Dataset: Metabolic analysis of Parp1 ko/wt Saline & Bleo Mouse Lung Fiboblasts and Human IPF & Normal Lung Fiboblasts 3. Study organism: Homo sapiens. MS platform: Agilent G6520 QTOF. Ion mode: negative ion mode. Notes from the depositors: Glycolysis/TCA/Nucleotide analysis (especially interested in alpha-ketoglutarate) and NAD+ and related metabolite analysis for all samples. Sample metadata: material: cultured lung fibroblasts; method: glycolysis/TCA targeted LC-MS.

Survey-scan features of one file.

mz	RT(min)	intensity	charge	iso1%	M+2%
392.133	6.97	2.1e4	1	19	4
571.287	6.97	1.8e4	-	-	-
333.206	6.97	1.3e4	1	26	-
389.193	6.97	1.2e4	-	-	-
165.978	6.99	4.1e3	-	-	-
387.193	7.01	3.2e4	-	-	-
374.168	7.01	5.2e3	-	-	-
498.287	7.02	5.4e3	1	33	15
135.031	7.04	4.2e5	1	7	-
315.194	7.06	1.1e4	-	-	-
599.318	7.07	5.0e4	1	32	8
620.290	7.22	8.9e3	1	34	-
349.201	7.24	4.4e3	1	26	-
619.287	7.27	2.7e4	-	-	-
483.115	7.27	1.1e4	1	20	7
353.230	7.27	9.1e3	1	22	-
597.302	7.32	1.2e4	1	31	-
182.012	7.32	5.6e3	-	-	-
414.212	7.41	9.2e3	-	-	-
173.093	7.51	8.7e3	1	11	20
175.042	7.66	7.5e3	1	17	-
351.217	7.67	9.5e4	-	-	-
207.069	7.72	6.3e3	-	-	-
834.528	7.77	1.6e5	1	52	-
832.511	7.77	7.1e3	-	-	-
864.574	7.77	4.3e3	1	52	-
841.571	7.84	4.9e3	-	-	-
836.542	7.86	1.2e5	1	45	-
838.558	7.86	1.0e5	1	47	16
810.528	7.94	2.9e5	1	48	-
842.588	7.96	6.6e3	-	-	-
812.540	7.99	1.1e5	1	39	-
808.511	7.99	2.5e4	1	45	-
806.496	7.99	2.4e4	1	46	-
814.554	8.07	2.3e4	1	39	-
782.496	8.09	2.7e4	1	48	-
784.509	8.12	1.3e4	1	43	-
786.528	8.16	1.1e5	1	46	-
788.544	8.17	3.4e5	1	45	12
383.242	8.17	1.8e4	-	-	-
